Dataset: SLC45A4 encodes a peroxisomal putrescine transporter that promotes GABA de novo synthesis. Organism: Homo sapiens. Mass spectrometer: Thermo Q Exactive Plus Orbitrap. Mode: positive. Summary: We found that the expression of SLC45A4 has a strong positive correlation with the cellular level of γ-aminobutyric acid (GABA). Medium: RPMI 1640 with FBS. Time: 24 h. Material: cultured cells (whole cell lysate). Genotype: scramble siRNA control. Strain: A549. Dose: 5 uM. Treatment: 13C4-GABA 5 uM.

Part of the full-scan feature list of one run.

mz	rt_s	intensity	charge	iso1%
180.995	360	4.5e4	-	-
472.071	360	4.0e4	-	-
188.091	360	3.9e4	-	-
262.164	360	3.7e4	-	-
324.216	360	3.7e4	-	-
175.152	360	3.6e4	-	-
224.112	360	3.5e4	-	-
76.076	360	3.1e4	-	-
255.065	360	1.5e5	-	-
134.117	360	1.2e5	-	-
122.099	360	6.6e4	-	-
399.229	360	5.4e4	-	-
145.133	360	3.6e4	-	-
114.055	361	4.0e4	-	-
239.665	361	1.3e5	-	-
415.206	361	1.1e5	-	-
77.100	361	6.5e4	-	-
157.097	361	6.1e4	-	-
135.101	361	5.6e4	-	-
178.035	361	3.7e4	-	-
166.048	361	3.6e4	-	-
157.079	361	3.5e4	-	-
117.087	361	3.2e4	-	-
407.165	361	8.8e4	-	-
206.102	361	7.2e4	-	-
128.125	361	5.0e4	-	-
391.188	361	5.0e4	-	-
341.118	361	3.9e4	-	-
141.138	361	3.4e4	-	-
188.195	361	3.4e4	-	-
129.128	362	2.5e5	-	-
202.000	362	5.3e4	-	-
99.092	362	4.5e4	-	-
107.090	362	4.2e4	-	-
117.068	362	9.5e4	-	-
121.087	362	8.6e4	-	-
170.154	362	8.5e4	-	-
128.070	362	3.2e4	-	-
187.120	362	2.2e5	-	-
215.109	362	1.4e5	-	-
298.106	362	1.2e5	1	23
484.325	362	7.2e4	-	-
409.230	362	5.2e4	-	-
257.143	362	5.2e4	-	-
362.209	362	4.7e4	-	-
240.167	362	4.4e4	-	-
417.229	362	4.3e4	-	-
173.128	362	3.8e4	-	-
234.169	362	3.4e4	-	-
422.289	362	3.2e4	-	-
333.128	363	3.0e5	-	-
104.071	363	8.8e4	-	-
297.158	363	7.3e4	-	-
328.644	363	6.8e4	-	-
195.624	363	6.1e4	-	-
113.071	363	4.8e4	-	-
296.095	363	4.2e4	-	-
291.096	363	2.3e5	-	-
126.116	363	1.4e5	-	-
374.092	363	8.8e4	-	-
100.087	363	8.0e4	-	-
392.027	363	6.2e4	-	-
126.118	363	5.7e4	-	-
114.066	363	4.1e4	-	-
235.012	363	4.1e4	-	-
320.153	363	4.0e4	-	-
424.202	363	4.0e4	-	-
497.196	363	3.2e4	-	-
377.079	363	3.2e4	-	-
205.068	363	2.8e5	-	-
146.117	363	2.7e5	-	-
175.001	363	2.4e5	-	-
211.012	363	2.2e5	-	-
374.105	363	1.2e5	-	-
336.103	363	9.9e4	-	-
425.208	363	8.3e4	-	-
408.308	363	6.8e4	-	-
284.163	363	6.6e4	-	-
145.097	363	5.5e4	-	-
232.657	363	5.0e4	-	-
469.252	363	4.9e4	-	-
206.138	363	4.1e4	-	-
329.243	363	3.9e4	-	-
523.176	363	3.8e4	-	-
436.193	363	3.6e4	-	-
118.077	363	3.5e4	-	-
352.123	364	2.9e5	-	-
275.118	364	1.5e5	-	-
278.122	364	1.4e5	-	-
390.069	364	1.3e5	-	-
464.307	364	7.3e4	-	-
320.656	364	5.8e4	-	-
274.660	364	5.3e4	-	-
84.081	364	4.1e4	-	-
322.196	364	3.7e4	-	-
295.077	364	3.5e4	-	-
280.175	364	3.4e4	-	-
434.113	364	3.4e4	-	-
483.218	364	3.4e4	-	-
484.224	364	1.4e5	-	-
309.671	364	7.0e4	-	-
233.621	364	6.3e4	-	-
351.117	364	5.2e4	-	-
120.102	364	4.7e4	-	-
232.081	364	4.3e4	-	-
140.985	364	3.5e4	-	-
478.322	364	2.3e5	1	22
87.092	364	7.8e4	-	-
86.061	364	5.7e4	-	-
309.168	364	5.7e4	-	-
332.122	364	5.4e4	-	-
450.091	364	4.9e4	-	-
186.112	364	4.5e4	-	-
456.095	364	4.2e4	-	-
132.065	364	4.2e4	-	-
324.273	364	3.7e4	-	-
195.152	365	5.7e4	-	-
141.065	365	4.7e4	-	-
176.152	365	3.7e4	-	-
196.619	365	1.1e5	-	-
116.986	365	3.5e4	-	-
175.119	365	3.2e4	-	-
154.645	365	1.2e5	-	-
211.161	365	8.3e4	-	-
173.053	365	7.3e4	-	-
393.054	365	4.5e4	-	-
488.046	365	3.4e4	-	-
358.011	365	3.1e4	-	-
199.164	366	1.0e5	-	-
144.927	366	4.9e4	-	-
348.156	366	3.4e4	-	-
112.087	366	3.4e4	-	-
314.083	366	1.7e5	-	-
231.083	366	1.3e5	-	-
168.656	366	7.8e4	-	-
266.018	366	5.5e4	-	-
250.040	366	4.0e4	-	-
155.643	366	3.7e4	-	-
316.078	366	3.5e4	-	-
273.073	366	3.3e4	-	-
330.058	366	2.6e5	-	-
390.079	366	1.8e5	-	-
262.977	366	9.9e4	-	-
234.088	366	7.0e4	-	-
221.042	366	6.5e4	-	-
334.920	366	4.1e4	-	-
389.073	366	3.2e4	-	-
428.035	367	7.1e4	-	-
329.052	367	4.0e4	-	-
488.056	367	5.1e4	-	-
201.933	368	3.6e4	-	-
157.170	368	3.2e4	-	-
298.948	368	3.9e4	-	-
238.982	369	8.7e4	-	-
159.659	369	2.3e5	-	-
255.062	370	1.5e5	-	-
214.962	370	1.2e5	-	-
178.879	370	8.9e4	-	-
530.817	370	7.0e4	-	-
676.653	370	4.6e4	-	-
160.133	370	4.4e4	-	-
360.813	370	4.2e4	-	-
193.980	370	3.8e4	-	-
313.899	370	1.4e5	-	-
377.929	370	1.4e5	-	-
409.270	370	1.2e5	-	-
411.876	370	9.6e4	-	-
640.697	370	8.8e4	-	-
347.182	370	8.7e4	-	-
191.050	370	8.6e4	-	-
320.892	370	8.3e4	-	-
298.000	370	7.1e4	-	-
448.872	370	6.7e4	-	-
478.741	370	6.7e4	-	-
418.869	370	5.7e4	-	-
318.118	370	5.1e4	-	-
202.021	370	4.6e4	-	-
180.974	370	4.3e4	-	-
114.893	370	3.9e4	-	-
550.894	370	3.8e4	-	-
159.185	370	2.7e5	-	-
378.925	370	2.6e5	-	-
191.982	370	2.3e5	-	-
429.239	370	2.0e5	1	36
277.104	370	1.2e5	-	-
497.154	370	9.9e4	-	-
256.973	370	9.4e4	-	-
538.743	370	8.2e4	-	-
636.718	370	7.9e4	-	-
352.893	370	7.7e4	-	-
190.055	370	7.3e4	-	-
331.151	370	6.3e4	-	-
192.966	370	6.0e4	-	-
289.959	370	5.2e4	-	-
245.114	370	5.1e4	-	-
614.814	370	4.9e4	-	-
710.792	370	4.5e4	-	-
321.130	370	3.5e4	-	-
188.068	370	3.5e4	-	-
237.918	371	2.8e5	1	16
338.831	371	2.5e5	-	-
436.808	371	8.9e4	-	-
175.180	371	8.0e4	-	-
243.099	371	7.6e4	-	-
414.743	371	6.8e4	-	-
130.123	371	6.6e4	-	-
81.988	371	5.8e4	-	-
229.083	371	5.4e4	-	-
553.089	371	5.2e4	-	-
536.783	371	5.1e4	-	-
206.006	371	5.0e4	-	-
258.878	371	4.6e4	-	-
590.857	371	4.4e4	-	-
287.220	371	4.0e4	-	-
217.047	371	3.8e4	-	-
383.107	371	3.5e4	-	-
279.952	371	1.9e5	-	-
392.347	371	1.8e5	1	21
144.047	371	1.6e5	-	-
276.850	371	1.5e5	-	-
470.805	371	1.4e5	-	-
472.784	371	1.0e5	-	-
354.081	371	8.1e4	-	-
278.086	371	8.1e4	-	-
416.873	371	7.7e4	-	-
322.141	371	7.2e4	-	-
129.649	371	6.1e4	-	-
434.847	371	5.6e4	-	-
314.844	371	5.3e4	-	-
408.342	371	5.1e4	-	-
204.927	371	4.7e4	-	-
273.109	371	4.7e4	-	-
287.125	371	4.5e4	-	-
488.807	371	4.4e4	-	-
534.804	371	4.3e4	-	-
388.860	371	4.1e4	-	-
416.894	371	4.1e4	-	-
287.088	371	4.1e4	-	-
348.156	371	3.5e4	-	-
312.901	371	2.7e5	-	-
336.852	371	2.6e5	-	-
317.114	371	2.5e5	-	-
330.818	371	2.3e5	-	-
474.905	371	2.3e5	1	24
336.889	371	2.2e5	-	-
528.847	371	1.5e5	-	-
112.896	371	1.4e5	-	-
438.787	371	1.4e5	-	-
474.763	371	1.4e5	-	-
139.914	371	1.3e5	-	-
536.764	371	1.0e5	-	-
162.899	371	9.6e4	-	-
192.906	371	9.5e4	-	-
532.805	371	8.6e4	-	-
356.854	371	8.5e4	-	-
412.763	371	8.2e4	-	-
476.762	371	7.5e4	-	-
266.108	371	6.6e4	-	-
576.698	371	6.3e4	-	-
98.926	371	6.1e4	-	-
630.779	371	5.6e4	-	-
532.824	371	5.4e4	-	-
290.144	371	5.0e4	-	-
634.739	371	4.8e4	-	-
212.015	371	4.7e4	-	-
358.813	371	4.5e4	-	-
282.947	371	4.3e4	-	-
277.826	371	4.2e4	-	-
540.741	371	4.1e4	-	-
434.866	371	4.1e4	-	-
486.836	371	3.9e4	-	-
182.009	371	3.4e4	-	-
626.823	371	3.2e4	-	-
424.281	372	2.5e5	-	-
320.876	372	1.8e5	-	-
274.909	372	1.6e5	-	-
140.959	372	1.6e5	-	-
222.000	372	1.6e5	-	-
376.805	372	1.5e5	-	-
492.880	372	1.4e5	-	-
329.208	372	1.3e5	-	-
414.896	372	1.2e5	-	-
329.061	372	1.2e5	-	-
530.822	372	1.2e5	-	-
588.859	372	1.2e5	-	-
314.897	372	1.1e5	-	-
432.850	372	1.1e5	-	-
572.882	372	1.0e5	-	-
434.828	372	1.0e5	-	-
276.867	372	9.2e4	-	-
628.798	372	9.1e4	-	-
115.619	372	9.0e4	-	-
338.849	372	8.7e4	-	-
140.917	372	7.9e4	-	-
285.182	372	7.8e4	-	-
184.073	372	7.4e4	-	-
322.891	372	6.9e4	-	-
632.759	372	6.5e4	-	-
298.922	372	6.5e4	-	-
302.904	372	5.7e4	-	-
241.083	372	5.6e4	-	-
538.762	372	5.6e4	-	-
412.875	372	4.8e4	-	-
325.142	372	4.7e4	-	-
172.979	372	4.2e4	-	-
241.971	372	4.2e4	-	-
141.138	372	3.3e4	-	-
220.941	372	2.3e5	-	-
107.120	372	2.1e5	-	-
272.044	372	1.5e5	-	-
318.895	372	1.2e5	-	-
382.112	372	1.1e5	-	-
534.784	372	8.5e4	-	-
332.064	372	8.5e4	-	-
410.878	372	7.8e4	-	-
219.946	372	7.1e4	-	-
530.846	372	7.1e4	-	-
119.925	372	6.2e4	-	-
233.097	372	5.5e4	-	-
472.803	372	5.4e4	-	-
440.785	372	5.4e4	-	-
474.783	372	4.9e4	-	-
84.912	372	4.8e4	-	-
171.973	372	4.6e4	-	-
674.674	372	4.5e4	-	-
107.622	372	4.1e4	-	-
379.928	372	4.0e4	-	-
319.881	372	3.2e4	-	-
638.698	372	1.2e5	-	-
232.810	372	8.7e4	-	-
340.829	372	7.6e4	-	-
101.116	372	7.6e4	-	-
574.880	372	5.2e4	-	-
491.886	372	5.0e4	-	-
416.854	372	4.7e4	-	-
457.270	372	4.2e4	-	-
223.173	372	3.8e4	-	-
303.120	372	3.6e4	-	-
139.941	372	2.4e5	-	-
156.042	372	2.1e5	-	-
177.878	372	1.7e5	-	-
269.039	372	1.6e5	-	-
77.927	372	9.1e4	-	-
612.817	372	5.7e4	-	-
425.285	372	5.5e4	-	-
281.951	372	4.5e4	-	-
267.118	372	4.2e4	-	-
316.785	373	1.1e5	-	-
476.903	373	1.0e5	-	-
167.670	373	6.1e4	-	-
166.950	373	6.0e4	-	-
354.950	373	5.7e4	-	-
396.900	373	4.0e4	-	-
237.891	373	3.9e4	-	-
160.189	373	3.5e4	-	-
476.743	373	1.3e5	-	-
249.052	373	1.3e5	-	-
378.890	373	4.4e4	-	-
191.164	373	3.9e4	-	-
160.161	373	3.6e4	-	-
370.753	373	3.4e4	-	-
378.785	373	1.2e5	-	-
223.999	373	4.4e4	-	-
145.133	373	3.6e4	-	-
266.151	374	1.2e5	-	-
401.174	374	1.1e5	-	-
232.102	374	6.6e4	-	-
183.032	374	3.4e4	-	-
202.969	374	3.2e4	-	-
254.072	374	3.2e4	-	-
129.139	374	2.5e5	-	-
198.950	374	8.8e4	-	-
217.083	374	5.0e4	-	-
112.112	374	1.2e5	-	-
234.088	374	3.9e4	-	-
216.629	374	3.2e4	-	-
514.840	375	3.9e4	-	-
231.254	375	1.4e5	-	-
134.081	375	4.7e4	-	-
168.154	375	1.3e5	-	-
202.096	375	6.1e4	-	-
195.881	375	5.8e4	-	-
196.619	376	1.0e5	-	-
260.857	376	3.2e4	-	-
208.110	376	4.2e4	-	-
90.055	376	4.2e4	-	-
223.191	376	1.7e5	-	-
194.854	376	1.1e5	-	-
432.840	376	8.2e4	-	-
298.813	376	5.8e4	-	-
292.853	376	5.7e4	-	-
91.052	376	3.1e4	-	-
252.918	377	5.6e4	-	-
390.830	377	3.5e4	-	-
291.096	377	4.4e4	-	-
182.009	377	3.3e4	-	-
334.863	377	1.2e5	-	-
202.180	377	5.3e4	-	-
187.120	377	3.9e4	-	-
205.047	377	3.1e4	-	-
